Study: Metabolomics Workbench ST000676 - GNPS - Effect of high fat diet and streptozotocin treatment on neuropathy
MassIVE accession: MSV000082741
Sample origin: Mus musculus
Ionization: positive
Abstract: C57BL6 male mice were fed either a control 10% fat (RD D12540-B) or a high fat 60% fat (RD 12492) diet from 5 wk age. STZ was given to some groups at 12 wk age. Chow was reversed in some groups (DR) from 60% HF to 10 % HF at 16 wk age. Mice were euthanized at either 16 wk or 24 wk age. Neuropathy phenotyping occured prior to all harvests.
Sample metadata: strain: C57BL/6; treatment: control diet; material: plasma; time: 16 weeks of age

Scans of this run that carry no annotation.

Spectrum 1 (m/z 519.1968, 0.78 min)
# peak_mz,norm. int.
437.1944,100
519.1954,23
459.1761,16
416.2131,4

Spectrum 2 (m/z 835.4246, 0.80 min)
# peak_mz,norm. int.
421.2205,100
835.4242,69
437.1942,13

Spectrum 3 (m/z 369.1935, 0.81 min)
# peak_mz,norm. int.
313.1190,100
257.0591,12
83.0494,10
175.0155,6
227.0474,5
352.2780,3

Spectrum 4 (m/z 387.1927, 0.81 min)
# peak_mz,norm. int.
387.1948,100
331.1310,69
370.1880,46
314.1229,30
175.0153,20
313.1196,8
275.0691,5
231.0786,4
83.0498,3
258.0633,3

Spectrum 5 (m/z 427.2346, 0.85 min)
# peak_mz,norm. int.
427.2360,100
59.0623,24
410.3252,3
410.2931,1
283.1690,1
284.1749,1
410.3534,1

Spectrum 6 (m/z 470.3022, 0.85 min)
# peak_mz,norm. int.
453.3505,100
327.2008,45
102.1277,34
133.0870,15
89.0611,15
74.0992,13
177.1111,12
429.1229,10
369.1816,9
221.1382,8
468.7071,6
259.2295,6
102.0905,5
453.1874,4
171.1717,4
321.2552,4
313.1156,3
303.1640,3
117.0897,3
453.2959,3
435.3628,3
409.3158,3

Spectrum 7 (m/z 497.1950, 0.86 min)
# peak_mz,norm. int.
437.1926,100
363.1293,28
438.2024,26
229.0560,22
101.1091,19
100.1120,10
437.1618,8
480.2162,7
83.0585,7
439.2224,6
155.0197,6
217.0629,5
479.1740,4
479.2182,4
211.0445,4
455.2015,4
436.1509,4
426.3323,4
424.1378,4
101.0705,4
377.1268,4
331.1199,4
129.1021,3
439.1819,3
59.0627,3

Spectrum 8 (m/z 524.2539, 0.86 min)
# peak_mz,norm. int.
451.1663,100
524.2585,19
395.1030,17
331.1307,11
507.2277,10
387.1941,8
433.1550,7
377.0938,5

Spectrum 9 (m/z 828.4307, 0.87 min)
# peak_mz,norm. int.
414.2286,100
397.2018,87
828.4373,34
415.2113,24
263.1282,16
432.2400,12
119.0854,11
438.1991,4
437.1959,4

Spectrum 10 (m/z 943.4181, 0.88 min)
# peak_mz,norm. int.
529.2106,100
943.4189,77
473.1475,50
437.1954,23

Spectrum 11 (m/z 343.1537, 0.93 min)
# peak_mz,norm. int.
163.0749,100
302.1454,43
343.1486,37
105.0330,19
301.1362,8
287.0614,5
175.0157,3

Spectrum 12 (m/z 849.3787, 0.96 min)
# peak_mz,norm. int.
435.1608,100
849.3843,42
453.1695,34
437.1919,27
417.2153,4
434.1938,3
465.2347,3
789.1594,3
789.3436,3

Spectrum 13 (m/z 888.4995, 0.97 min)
# peak_mz,norm. int.
474.2875,100
888.4885,100
439.2498,90
263.1283,27
261.1117,26
415.2126,23
457.2608,22
119.0848,18
397.1979,12
432.2421,11
456.2760,6
473.2624,4
784.2347,3

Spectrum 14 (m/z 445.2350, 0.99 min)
# peak_mz,norm. int.
428.2161,100
59.0620,52
119.0837,19
120.0893,15
386.2482,11
220.9695,9
400.2036,9
344.1378,8
133.0642,7
428.2991,5
428.3918,5
410.3333,5
252.1309,5
383.1252,5
60.0624,5
325.1209,5
202.9572,5
333.1064,4
134.0701,3
167.1509,3
102.1267,3
147.0797,3

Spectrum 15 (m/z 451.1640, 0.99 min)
# peak_mz,norm. int.
451.1654,100
395.1038,41
434.1796,26
331.1317,25
377.0902,13
119.0844,9
175.0147,6
433.1624,6
120.0885,5
275.0670,5
321.0253,4
387.1855,4
433.1473,4
165.0315,3
339.0493,3
147.0208,3
231.0764,3
387.1998,3
313.1188,2
227.0480,2
398.3153,2
347.0761,2
405.1755,1
133.0653,1

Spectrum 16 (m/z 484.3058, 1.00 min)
# peak_mz,norm. int.
484.3028,100
88.1121,35
327.2042,6
467.3741,4
467.3512,3
100.1102,2
88.0757,2
133.0849,1
449.3633,1
177.1082,1

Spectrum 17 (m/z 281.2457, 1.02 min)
# peak_mz,norm. int.
151.0278,100
150.0251,91
149.0229,52
281.2472,27
207.0904,18
133.0626,13
263.2354,10
206.0862,8
121.0273,5
123.0323,5
245.2261,4
205.0848,4
135.0807,4
97.1000,3

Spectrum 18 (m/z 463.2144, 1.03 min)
# peak_mz,norm. int.
463.2105,100
59.0606,12
342.0120,8
422.2052,7
446.1251,7
422.1721,6
433.1888,6
301.1390,5
444.9856,4
428.2397,3
430.0649,2
403.2011,2
125.1087,2
147.0249,2
445.3149,1
430.1140,1
428.3361,1
419.2130,1
419.2477,1
317.1419,1
120.0989,1
227.0092,1
220.9701,1
119.0887,1
429.0857,1
403.1367,1
381.1069,1
359.1929,1
73.0496,1

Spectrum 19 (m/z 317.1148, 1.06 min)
# peak_mz,norm. int.
317.1151,100
282.2488,80
300.2599,33
264.2413,9
246.2317,8
254.2519,6
256.9645,6
281.2460,4

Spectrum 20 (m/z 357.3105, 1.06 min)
# peak_mz,norm. int.
59.0619,100
357.3073,95
340.1722,32
284.1137,22
228.0420,14
340.3486,13
227.0467,11
341.0928,7
256.9627,7
119.0882,6
340.2579,6
198.1309,6
316.1562,6
297.1191,5
88.1105,5
283.1233,5
322.2431,3
129.0724,3
283.0953,3

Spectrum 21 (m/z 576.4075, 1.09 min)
# peak_mz,norm. int.
576.4108,100
518.3243,83
559.3878,20
184.0728,9
277.2157,4
447.2604,4
500.3147,3

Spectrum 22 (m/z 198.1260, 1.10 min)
# peak_mz,norm. int.
198.1267,100
182.0944,44
167.0716,22
168.0789,11
143.0719,3
180.0774,3
181.0891,3
142.0627,2
196.1095,2
154.0657,2
183.1014,2
115.0537,2
156.0770,2
130.0629,1
153.0665,1

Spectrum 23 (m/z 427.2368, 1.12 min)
# peak_mz,norm. int.
427.2364,100
59.0620,21
344.9788,5
119.0820,4
88.1111,4
329.1094,3
134.0718,2
377.2694,1
385.1908,1
368.1429,1
365.2078,1

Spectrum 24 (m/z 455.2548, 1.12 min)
# peak_mz,norm. int.
455.2552,100
59.0619,36

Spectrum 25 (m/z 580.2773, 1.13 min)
# peak_mz,norm. int.
580.2812,100
522.3478,84
184.0721,29
302.1412,13
521.2092,11
521.3491,11
301.1440,9
185.0735,8
186.0751,6
569.3387,6
568.3321,5
531.2344,4
521.3279,4
104.1052,3
385.2781,3
563.2793,3
549.3045,3
429.1812,3

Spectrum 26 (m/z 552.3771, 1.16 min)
# peak_mz,norm. int.
494.3255,100
552.3736,19
184.0727,13
476.3140,6

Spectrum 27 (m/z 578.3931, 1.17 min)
# peak_mz,norm. int.
520.3409,100
184.0730,35
578.3955,19
502.3312,4

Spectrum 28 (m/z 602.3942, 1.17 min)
# peak_mz,norm. int.
544.3407,100
184.0728,24
602.3937,18
526.3259,5

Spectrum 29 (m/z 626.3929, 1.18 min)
# peak_mz,norm. int.
568.3416,100
626.3952,15
184.0729,14
550.3314,7

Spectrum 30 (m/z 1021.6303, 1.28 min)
# peak_mz,norm. int.
520.3411,100
1021.6301,63
544.3380,13
